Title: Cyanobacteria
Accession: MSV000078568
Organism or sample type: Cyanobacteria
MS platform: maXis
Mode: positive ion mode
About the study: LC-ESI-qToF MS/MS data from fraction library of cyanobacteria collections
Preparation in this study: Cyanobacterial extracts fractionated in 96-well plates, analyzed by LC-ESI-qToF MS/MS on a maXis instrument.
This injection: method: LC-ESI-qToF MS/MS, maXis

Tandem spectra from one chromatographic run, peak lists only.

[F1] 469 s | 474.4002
above 50% of base peak | 68.059, 103.052, 166.091, 200.082, 220.951, 232.985, 235.141, 278.222, 283.221, 288.925, 301.181, 325.281, 334.158, 335.231, 345.180, 348.980, 358.975, 375.245, 393.165, 411.337, 442.248, 466.905

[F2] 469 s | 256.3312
above 50% of base peak | 115.958, 165.159, 189.084, 195.910, 207.183, 214.212, 215.078, 224.198, 229.114, 238.159, 239.934, 241.047, 254.054, 254.162

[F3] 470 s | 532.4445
above 50% of base peak | 157.020, 158.963, 162.135, 261.108, 263.128, 263.173, 294.229, 307.188, 336.219, 378.176, 386.263, 408.239, 413.839, 462.325, 473.009, 497.266, 498.263, 498.903, 526.363, 530.213, 530.311
15-50% | 266.141

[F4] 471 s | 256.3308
above 50% of base peak | 103.993, 107.059, 135.082, 156.913, 162.013, 165.123, 168.926, 172.172, 189.009, 189.160, 192.000, 195.142, 197.006, 217.983, 219.171, 219.206, 238.125, 250.785

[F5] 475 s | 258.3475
above 50% of base peak | 256.262
15-50% | 110.912, 111.885, 125.093, 133.102, 137.099, 149.133, 161.133, 163.145, 187.985, 209.123, 219.218, 232.123, 236.145, 250.001
4-15% | 116.106, 119.085, 189.166, 199.132, 215.960, 223.130, 237.217

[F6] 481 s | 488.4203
above 50% of base peak | 288.920, 353.266, 485.290, 486.270

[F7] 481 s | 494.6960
above 50% of base peak | 491.290, 492.286
15-50% | 183.050, 189.999, 208.095, 220.934, 222.136, 230.203, 242.282, 288.920, 293.209, 295.203, 302.176, 318.789, 322.198, 350.245, 415.252, 417.237, 421.161, 430.914, 440.717, 492.356

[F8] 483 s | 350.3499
above 50% of base peak | 231.143, 249.146, 295.194, 313.207
15-50% | 112.029, 123.116, 131.004, 133.013, 139.112, 178.931, 189.048, 222.145, 223.049, 240.242, 296.200, 304.224, 309.242, 317.186, 326.855, 328.237, 331.215, 346.935

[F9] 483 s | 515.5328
above 50% of base peak | 350.259
15-50% | 231.142, 313.206, 350.759, 386.270
4-15% | 112.030, 199.052, 201.047, 223.048, 233.134, 261.134, 277.140, 278.133, 279.124, 280.106, 295.194, 350.428, 351.262, 352.265, 370.766, 387.241, 447.291

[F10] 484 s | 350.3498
above 50% of base peak | 313.201, 313.273
15-50% | 85.008, 109.097, 112.024, 137.052, 141.142, 179.179, 206.085, 233.174, 239.235, 270.836, 271.262, 295.204, 298.136, 301.178, 305.117, 306.805, 314.276, 331.214, 335.214, 338.186

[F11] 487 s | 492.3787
above 50% of base peak | 489.295, 490.291
15-50% | 162.911, 179.104, 203.114, 224.133, 238.067, 254.140, 267.744, 283.174, 288.924, 317.689, 319.127, 356.911, 415.245, 415.277, 424.176, 425.234, 426.182, 446.250, 453.316, 490.411

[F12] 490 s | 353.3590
above 50% of base peak | 221.114, 351.248
15-50% | 88.118, 158.965, 220.935, 222.117, 256.132, 277.223, 278.075, 279.167, 283.318, 288.921, 291.722, 295.339, 313.289, 316.102, 316.708, 329.974, 331.304, 338.196, 349.174, 350.200

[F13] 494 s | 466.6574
above 50% of base peak | 353.265, 464.231, 464.265
15-50% | 169.102, 179.077, 179.139, 223.020, 224.100, 225.114, 239.056, 262.919, 309.189, 324.212, 330.910, 355.324, 356.074, 362.179, 364.698, 406.713, 447.931, 456.724, 463.281

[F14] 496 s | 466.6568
above 50% of base peak | 353.267
15-50% | 122.054, 133.109, 199.126, 222.245, 228.073, 240.162, 242.288, 263.124, 263.218, 277.849, 289.934, 333.238, 335.293, 354.261, 361.274, 379.256, 402.144, 422.890, 434.275, 436.293, 451.319

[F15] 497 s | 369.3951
above 50% of base peak | 314.340, 327.230
15-50% | 128.105, 146.114, 177.022, 227.164, 250.181, 259.166, 264.912, 273.100, 278.941, 293.274, 299.161, 321.124, 329.244, 331.214, 345.233, 346.146, 354.102, 367.235, 367.284, 369.390

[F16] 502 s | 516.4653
above 50% of base peak | 91.050, 158.964, 163.117, 184.891, 221.132, 226.949, 235.122, 247.125, 267.171, 283.265, 288.898, 337.235, 375.099, 387.269, 426.026, 444.271, 457.418, 473.182, 479.348, 514.539, 514.661, 514.837

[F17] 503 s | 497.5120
above 50% of base peak | 494.566, 495.570
15-50% | 226.953
4-15% | 158.963, 184.891, 228.946, 271.321, 274.945, 295.094, 332.186, 339.281, 346.210, 353.265, 385.850, 418.886, 424.094, 430.783, 433.223, 441.006, 495.186, 495.255, 495.361

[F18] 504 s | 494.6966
above 50% of base peak | 226.951
15-50% | 211.071, 214.067, 223.970, 226.906, 270.311, 288.922, 297.093, 356.924, 362.941, 373.887, 385.115, 388.677, 424.898, 426.421, 430.990, 459.319, 461.975, 492.255, 492.548

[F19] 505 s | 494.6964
above 50% of base peak | 226.953
15-50% | 158.072, 158.963, 225.108, 242.282, 270.316, 276.015, 288.926, 338.376, 356.127, 397.164, 423.222, 437.054, 463.267, 465.196, 466.240, 466.833, 479.387, 491.266, 492.296, 492.330, 492.544

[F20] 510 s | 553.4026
above 50% of base peak | 419.187
15-50% | 111.118, 151.133, 157.043, 163.120, 221.117, 245.190, 263.125, 288.918, 306.864, 360.961, 407.264, 420.871, 451.442, 462.535, 489.878, 501.676, 506.769, 518.836, 551.266, 551.345, 551.635

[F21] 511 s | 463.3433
above 50% of base peak | 139.074, 166.091, 205.143, 242.294, 281.186, 353.276, 354.260, 397.826, 416.174, 455.348
15-50% | 461.230

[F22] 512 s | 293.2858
above 50% of base peak | 121.101, 160.134, 181.203, 199.093, 226.951, 245.255, 291.156, 291.228
15-50% | 58.074, 119.092, 158.970, 161.103, 203.136, 208.882, 213.160, 219.109, 224.920, 251.135, 255.064, 265.956, 279.058, 286.159

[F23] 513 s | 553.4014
above 50% of base peak | 143.871, 216.924, 221.114, 223.160, 253.994, 270.273, 281.059, 291.186, 377.155, 381.667, 419.181, 436.858, 464.925, 486.870, 488.100, 514.507, 531.089, 533.380, 546.115, 548.782, 551.360, 551.396

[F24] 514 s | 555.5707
above 50% of base peak | 553.257
15-50% | 95.082, 102.053, 140.114, 193.216, 195.131, 279.194, 288.199, 295.295, 354.009, 410.099, 415.792, 428.881, 442.909, 470.891, 477.203, 489.930, 522.849, 529.604, 549.352, 550.107, 552.236

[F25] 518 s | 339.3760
above 50% of base peak | 158.119, 166.081, 195.173, 236.011, 294.120, 300.325, 301.174, 308.225, 315.025, 320.836, 337.096, 337.233
15-50% | 259.289, 277.167, 281.219, 289.352, 312.185, 314.958, 327.168, 337.354

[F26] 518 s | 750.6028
above 50% of base peak | 709.381, 711.381
15-50% | 226.949, 488.435, 710.380, 712.381
4-15% | 167.142, 173.132, 209.144, 213.122, 222.041, 280.226, 395.849, 402.196, 457.244, 478.974, 479.340, 489.430, 565.838, 671.452, 693.341, 710.958

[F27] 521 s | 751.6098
above 50% of base peak | 709.379, 710.384
15-50% | 711.378, 712.373, 713.378, 749.510
4-15% | 80.038, 130.085, 137.080, 163.112, 278.908, 329.215, 369.184, 439.303, 488.442, 494.569, 502.461, 503.242, 507.814, 525.811, 653.327, 739.560

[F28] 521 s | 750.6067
above 50% of base peak | 709.378, 711.380
15-50% | 710.382, 712.381
4-15% | 189.125, 226.954, 227.956, 256.964, 293.209, 351.065, 359.198, 371.037, 435.302, 567.325, 624.243, 661.747, 661.844, 693.351, 710.517, 713.386, 713.531, 747.631

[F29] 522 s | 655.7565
above 50% of base peak | 339.286
15-50% | 340.284
4-15% | 199.110, 226.954, 279.736, 290.948, 314.844, 324.897, 329.833, 336.180, 339.326, 342.281, 352.244, 355.178, 358.274, 361.135, 380.944, 456.227, 460.376, 481.214, 559.438, 613.463

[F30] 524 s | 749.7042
above 50% of base peak | 709.379, 710.385
15-50% | 711.379, 712.380
4-15% | 203.043, 236.158, 262.902, 288.934, 294.144, 420.871, 431.191, 488.439, 489.427, 493.306, 622.072, 659.545, 660.558, 693.377, 694.349, 710.498, 713.382, 717.493

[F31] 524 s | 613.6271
above 50% of base peak | 135.082, 138.044, 221.173, 226.944, 279.190, 282.722, 288.918, 288.949, 301.143, 356.907, 374.297, 379.039, 414.118, 496.811, 496.847, 506.482, 516.336, 528.789, 584.398, 592.832, 595.159, 611.355

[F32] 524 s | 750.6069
above 50% of base peak | 709.377, 710.377, 711.378
15-50% | 226.952, 712.379
4-15% | 257.152, 320.212, 361.289, 414.264, 434.884, 437.149, 437.332, 474.381, 488.423, 494.809, 631.422, 654.808, 661.685, 693.345, 694.344, 710.485, 731.357

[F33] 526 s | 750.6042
above 50% of base peak | 709.381, 711.381
15-50% | 710.381, 712.385
4-15% | 158.958, 192.945, 214.180, 226.952, 305.203, 310.029, 439.861, 447.241, 450.968, 458.039, 467.327, 509.810, 653.419, 655.318, 693.352, 707.820, 709.450, 737.521

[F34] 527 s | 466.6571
above 50% of base peak | 166.122, 167.095, 177.112, 229.141, 242.282, 286.149, 288.919, 292.232, 292.743, 303.891, 329.240, 340.105, 367.252, 381.383, 395.203, 405.394, 406.160, 414.288, 417.957, 424.241, 436.388, 463.775

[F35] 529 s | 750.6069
above 50% of base peak | 709.381, 710.384, 711.382
15-50% | 712.379
4-15% | 158.972, 184.072, 239.235, 292.916, 390.884, 488.429, 507.876, 508.576, 541.822, 564.887, 574.232, 608.863, 617.822, 683.429, 685.433, 710.093, 713.386, 730.674

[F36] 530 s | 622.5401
above 50% of base peak | 158.963, 223.118, 226.950, 259.205, 290.249, 293.203, 298.160, 317.051, 329.262, 335.064, 346.180, 347.198, 350.234, 352.887, 418.872, 420.814, 521.018, 522.226, 571.027, 599.395, 619.341, 619.439

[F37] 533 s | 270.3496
above 50% of base peak | 121.104, 123.088, 137.099, 137.134, 179.179, 189.158, 197.099, 202.128, 207.172, 229.217, 251.198
15-50% | 95.090, 126.099, 165.162, 166.163, 167.142, 202.037, 205.948, 209.112, 223.214, 242.933, 248.070

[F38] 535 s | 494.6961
above 50% of base peak | 167.198, 207.135, 207.163, 213.108, 215.785, 235.132, 241.107, 242.280, 255.178, 267.230, 269.306, 270.305, 289.921, 294.933, 377.863, 379.284, 415.010, 453.804, 460.270, 477.195, 492.493, 492.560

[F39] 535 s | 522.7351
above 50% of base peak | 171.010, 207.063, 207.175, 223.142, 270.313, 271.318, 286.082, 295.191, 314.209, 318.914, 320.865, 346.106, 360.878, 382.126, 389.862, 406.341, 415.180, 460.761, 464.501, 488.343, 508.347, 520.584

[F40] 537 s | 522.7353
above 50% of base peak | 520.576
15-50% | 59.928, 152.068, 205.123, 220.927, 226.948, 270.322, 280.299, 295.226, 317.898, 409.281, 441.022, 443.168, 472.896, 475.960, 482.970, 501.377, 507.988, 515.324, 520.251, 520.362

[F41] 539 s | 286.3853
above 50% of base peak | 284.292
15-50% | 89.017, 101.060, 109.101, 117.092, 181.101, 207.172, 213.922, 217.079, 219.929, 225.222, 252.009, 255.181, 263.887, 266.002, 268.898, 269.296, 284.326, 284.757

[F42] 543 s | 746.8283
above 50% of base peak | 709.379
15-50% | 693.338, 710.385, 711.379
4-15% | 226.942, 243.945, 250.984, 264.103, 264.181, 280.199, 297.992, 301.170, 362.925, 402.255, 494.557, 495.566, 508.145, 601.433, 709.255, 710.471, 743.862, 744.600

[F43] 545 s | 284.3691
above 50% of base peak | 61.003, 102.087, 116.119, 135.049, 140.104, 144.089, 151.150, 156.072, 158.167, 160.873, 167.111, 187.961, 198.036, 198.055, 207.000, 214.219, 215.213, 216.040, 223.133, 247.247, 248.171, 251.113

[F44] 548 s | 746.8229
above 50% of base peak | 709.381
15-50% | 710.382, 711.382
4-15% | 189.087, 200.944, 226.955, 303.204, 311.197, 419.285, 430.906, 488.430, 540.892, 550.765, 607.423, 635.198, 653.317, 693.345
below 4% | 164.924, 203.068, 242.933, 362.922, 386.283

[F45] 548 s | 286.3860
above 50% of base peak | 284.294
4-15% | 102.101, 111.111, 133.068, 180.144, 188.067, 188.922, 193.050, 196.142, 196.878, 207.065, 207.169, 210.158, 216.920, 220.937, 221.975, 235.079, 239.194, 243.177, 259.131, 268.300, 284.193

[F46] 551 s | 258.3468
above 50% of base peak | 256.261, 256.293
15-50% | 80.059, 107.082, 112.083, 124.003, 131.000, 138.842, 159.139, 160.087, 179.816, 189.162, 190.166, 192.907, 195.994, 214.921, 216.104, 217.141, 219.099, 230.931, 242.108, 256.164

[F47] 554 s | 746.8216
above 50% of base peak | 709.380
15-50% | 710.388
4-15% | 226.950, 488.433, 525.839, 659.559, 677.425, 711.377
below 4% | 184.886, 239.173, 284.069, 364.322, 399.225, 423.345, 467.564, 494.556, 611.415, 647.797, 669.751, 694.356, 709.553, 714.453

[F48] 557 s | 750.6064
above 50% of base peak | 709.379, 710.382, 711.379
15-50% | 712.376
4-15% | 480.369, 631.435, 693.349, 695.347, 713.389
below 4% | 338.091, 423.414, 424.336, 711.834, 714.395, 747.658

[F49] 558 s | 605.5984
above 50% of base peak | 333.958, 349.233, 603.396
15-50% | 158.969, 226.951, 279.191, 280.201, 280.229, 294.141, 350.141, 350.239, 360.893, 377.276, 381.154, 406.774, 427.765, 436.114, 469.325, 489.799, 545.353, 551.130, 558.634

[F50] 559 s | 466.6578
above 50% of base peak | 242.286
15-50% | 62.945, 243.296, 245.289, 259.946, 262.918, 264.932, 265.956, 307.338, 347.065, 348.427, 353.335, 387.246, 393.852, 397.358, 405.879, 408.324, 416.779, 445.370, 457.371, 463.305, 463.781

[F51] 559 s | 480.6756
above 50% of base peak | 254.286, 256.295, 260.938, 262.921, 262.947, 264.129, 264.926, 279.247, 292.198, 335.137, 343.110, 353.298, 437.374, 441.206, 441.286, 446.080, 460.385, 463.275, 478.250, 478.306, 478.812, 479.130

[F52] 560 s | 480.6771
above 50% of base peak | 140.074, 149.131, 208.957, 256.292, 305.266, 413.256, 439.142, 448.778
15-50% | 201.006, 329.143, 357.145, 367.687, 389.190, 402.268, 443.282, 464.509, 478.482

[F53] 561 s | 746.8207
above 50% of base peak | 709.380
15-50% | 710.380, 711.380
4-15% | 158.961, 189.084, 226.951, 262.921, 315.226, 485.186, 533.812, 595.315, 611.503, 659.556, 693.345
below 4% | 200.950, 376.190, 454.287, 466.531, 472.935, 488.421, 574.251, 744.820

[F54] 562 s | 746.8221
above 50% of base peak | 709.378
15-50% | 710.387, 711.377
4-15% | 158.959, 158.981, 184.891, 223.092, 226.953, 385.232, 488.435, 494.558, 495.571, 660.565, 693.346, 744.467
below 4% | 219.083, 341.200, 516.856, 679.834, 708.821, 709.451, 709.526

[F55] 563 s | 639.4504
above 50% of base peak | 168.851, 213.110, 226.949, 255.222, 313.278, 407.223, 535.262, 537.246, 552.260, 593.271, 621.258
15-50% | 260.070, 295.110, 321.128, 347.272, 355.170, 365.055, 441.887, 475.817, 487.871, 493.281, 580.270

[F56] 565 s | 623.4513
above 50% of base peak | 263.119, 422.244, 459.214, 499.209, 503.241, 545.258, 546.256, 564.278, 565.251, 574.262
15-50% | 169.105, 238.030, 280.895, 293.225, 311.290, 336.070, 511.834, 524.912, 591.245, 591.302, 605.273, 606.274

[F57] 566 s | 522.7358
above 50% of base peak | 252.120, 296.325, 455.288, 520.246, 520.372, 520.582
15-50% | 249.102, 262.957, 270.313, 348.248, 407.171, 479.422, 487.313, 504.442, 504.549, 519.392

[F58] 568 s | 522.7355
above 50% of base peak | 128.064, 145.074, 153.088, 176.060, 186.977, 203.161, 207.214, 214.154, 270.310, 290.846, 293.208, 306.891, 315.228, 390.793, 456.422, 463.120, 469.225, 479.256, 481.510, 504.432, 520.246, 520.577

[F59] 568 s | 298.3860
above 50% of base peak | 256.262
4-15% | 98.115, 206.036, 215.119, 232.933, 238.250, 247.084, 257.261, 258.269

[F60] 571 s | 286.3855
above 50% of base peak | 284.291
15-50% | 176.097, 220.931, 220.987, 234.906, 246.881, 268.304, 284.327, 284.817

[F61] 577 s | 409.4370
above 50% of base peak | 195.126, 282.181, 371.158, 393.335, 403.127
15-50% | 141.159, 143.078, 150.083, 158.966, 225.129, 226.948, 250.175, 255.891, 278.191, 302.976, 343.911, 353.209, 364.189, 380.343, 394.397, 406.353, 407.184

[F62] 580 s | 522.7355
above 50% of base peak | 195.100, 320.861, 388.847, 520.243, 520.578
15-50% | 158.960, 184.883, 226.952, 239.235, 252.875, 270.317, 278.184, 284.301, 291.159, 340.333, 362.949, 461.282, 474.334, 518.482, 519.295, 519.822, 521.168

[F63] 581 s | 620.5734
above 50% of base peak | 115.085, 175.024, 183.212, 279.194, 288.920, 385.178, 430.907, 523.223, 609.922, 617.415
15-50% | 185.127, 314.164, 315.049, 337.100, 359.262, 363.249, 410.458, 561.332, 596.112, 617.449, 618.366, 618.490
